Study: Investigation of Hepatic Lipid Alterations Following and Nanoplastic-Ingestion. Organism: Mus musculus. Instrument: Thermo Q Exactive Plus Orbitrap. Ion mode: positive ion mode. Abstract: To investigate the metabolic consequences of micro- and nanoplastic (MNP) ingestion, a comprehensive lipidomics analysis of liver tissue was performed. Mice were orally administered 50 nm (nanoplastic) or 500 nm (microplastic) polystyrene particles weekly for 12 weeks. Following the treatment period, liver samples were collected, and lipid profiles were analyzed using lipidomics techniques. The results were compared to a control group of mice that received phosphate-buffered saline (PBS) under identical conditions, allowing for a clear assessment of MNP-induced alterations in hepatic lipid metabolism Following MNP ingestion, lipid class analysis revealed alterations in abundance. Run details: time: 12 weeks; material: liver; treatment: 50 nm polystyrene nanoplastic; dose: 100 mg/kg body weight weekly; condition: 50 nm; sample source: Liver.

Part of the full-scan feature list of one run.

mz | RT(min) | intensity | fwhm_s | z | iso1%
385.2988 | 11.02 | 1.5e4 | 4 | - | -
385.2259 | 11.03 | 9.6e4 | 2 | - | -
423.2743 | 11.03 | 7.2e4 | 9 | - | -
408.2589 | 11.03 | 5.1e4 | 4 | - | -
417.1512 | 11.03 | 3.1e4 | 4 | - | -
394.3162 | 11.03 | 3.0e4 | 3 | - | -
409.4036 | 11.03 | 1.6e4 | 4 | - | -
396.1708 | 11.03 | 1.5e4 | 3 | - | -
422.3833 | 11.03 | 1.3e4 | 3 | - | -
417.3355 | 11.04 | 4.0e4 | 5 | - | -
420.3053 | 11.04 | 3.8e4 | 8 | - | -
428.2123 | 11.04 | 2.5e4 | 4 | - | -
420.2368 | 11.04 | 1.6e4 | 9 | - | -
421.2585 | 11.05 | 7.8e4 | 3 | - | -
425.2673 | 11.05 | 4.1e4 | 5 | - | -
421.1674 | 11.05 | 3.3e4 | 5 | - | -
420.2688 | 11.05 | 2.3e4 | 4 | - | -
402.2272 | 11.05 | 1.6e4 | 3 | - | -
401.2157 | 11.06 | 6.5e4 | 4 | - | -
423.2138 | 11.06 | 5.6e4 | 3 | - | -
408.3088 | 11.06 | 5.1e4 | 5 | - | -
384.1862 | 11.06 | 3.7e4 | 3 | - | -
391.3200 | 11.06 | 3.6e4 | 5 | - | -
409.7106 | 11.06 | 3.5e4 | 2 | - | -
419.1882 | 11.06 | 3.4e4 | 5 | - | -
411.3090 | 11.06 | 1.9e4 | 3 | - | -
411.1694 | 11.06 | 1.7e4 | 4 | - | -
382.3313 | 11.06 | 1.7e4 | 4 | - | -
387.1623 | 11.07 | 4.6e4 | 3 | - | -
389.5875 | 11.07 | 3.6e4 | 4 | - | -
398.2556 | 11.07 | 2.0e4 | 6 | - | -
383.2882 | 11.07 | 1.9e4 | 6 | - | -
385.1839 | 11.07 | 1.2e4 | 5 | - | -
419.2036 | 11.08 | 5.8e4 | 9 | - | -
384.5821 | 11.08 | 4.7e4 | 3 | - | -
428.1371 | 11.08 | 4.6e4 | 3 | - | -
408.2168 | 11.08 | 3.5e4 | 5 | - | -
395.3151 | 11.08 | 3.4e4 | 6 | - | -
408.3471 | 11.08 | 1.9e4 | 7 | - | -
414.1974 | 11.08 | 1.9e4 | 7 | - | -
423.2205 | 11.08 | 1.3e4 | 5 | - | -
420.3313 | 11.09 | 5.2e4 | 5 | - | -
381.2404 | 11.09 | 4.1e4 | 4 | - | -
408.1918 | 11.09 | 3.2e4 | 2 | - | -
430.2429 | 11.09 | 3.1e4 | 4 | - | -
424.2536 | 11.09 | 2.0e4 | 8 | - | -
407.2232 | 11.09 | 1.9e4 | 9 | - | -
429.2395 | 11.09 | 1.7e4 | 6 | - | -
392.7482 | 11.09 | 1.7e4 | 5 | - | -
407.1500 | 11.09 | 5.9e4 | 5 | - | -
389.3045 | 11.09 | 5.7e4 | 6 | - | -
403.1934 | 11.09 | 3.7e4 | 5 | - | -
426.3570 | 11.09 | 3.5e4 | 4 | - | -
409.2715 | 11.09 | 3.3e4 | 8 | - | -
412.1909 | 11.09 | 2.8e4 | 6 | - | -
425.1777 | 11.09 | 1.4e4 | 6 | - | -
416.2669 | 11.10 | 6.4e4 | 4 | - | -
395.3880 | 11.10 | 3.0e4 | 6 | - | -
430.3157 | 11.10 | 1.9e4 | 6 | - | -
405.3004 | 11.11 | 7.2e4 | 6 | - | -
404.3366 | 11.11 | 6.6e4 | 3 | - | -
407.2403 | 11.11 | 5.6e4 | 3 | - | -
430.3520 | 11.11 | 1.6e4 | 5 | - | -
404.3005 | 11.11 | 1.6e4 | 5 | - | -
418.3156 | 11.11 | 1.2e4 | 3 | - | -
383.2470 | 11.12 | 4.1e4 | 3 | - | -
411.1413 | 11.12 | 1.7e4 | 7 | - | -
414.9338 | 11.12 | 1.2e4 | 4 | - | -
428.3809 | 11.13 | 4.2e4 | 6 | - | -
420.2689 | 11.13 | 3.9e4 | 4 | - | -
391.3413 | 11.14 | 4.8e4 | 3 | - | -
406.3315 | 11.14 | 3.7e4 | 9 | - | -
390.3208 | 11.14 | 1.7e4 | 5 | - | -
396.2737 | 11.14 | 1.3e4 | 4 | - | -
410.2903 | 11.14 | 1.3e4 | 3 | - | -
414.2848 | 11.15 | 3.8e4 | 2 | - | -
424.2171 | 11.15 | 3.4e4 | 3 | - | -
395.2561 | 11.15 | 1.8e4 | 6 | - | -
382.0823 | 11.15 | 1.6e4 | 2 | - | -
384.3833 | 11.16 | 4.0e4 | 5 | - | -
381.2996 | 11.16 | 3.6e4 | 3 | - | -
419.2762 | 11.16 | 1.1e5 | 10 | - | -
399.2372 | 11.16 | 5.6e4 | 10 | - | -
411.7264 | 11.16 | 3.9e4 | 4 | - | -
382.4039 | 11.16 | 3.3e4 | 3 | - | -
408.2227 | 11.17 | 3.7e4 | 7 | - | -
387.2351 | 11.17 | 3.3e4 | 4 | - | -
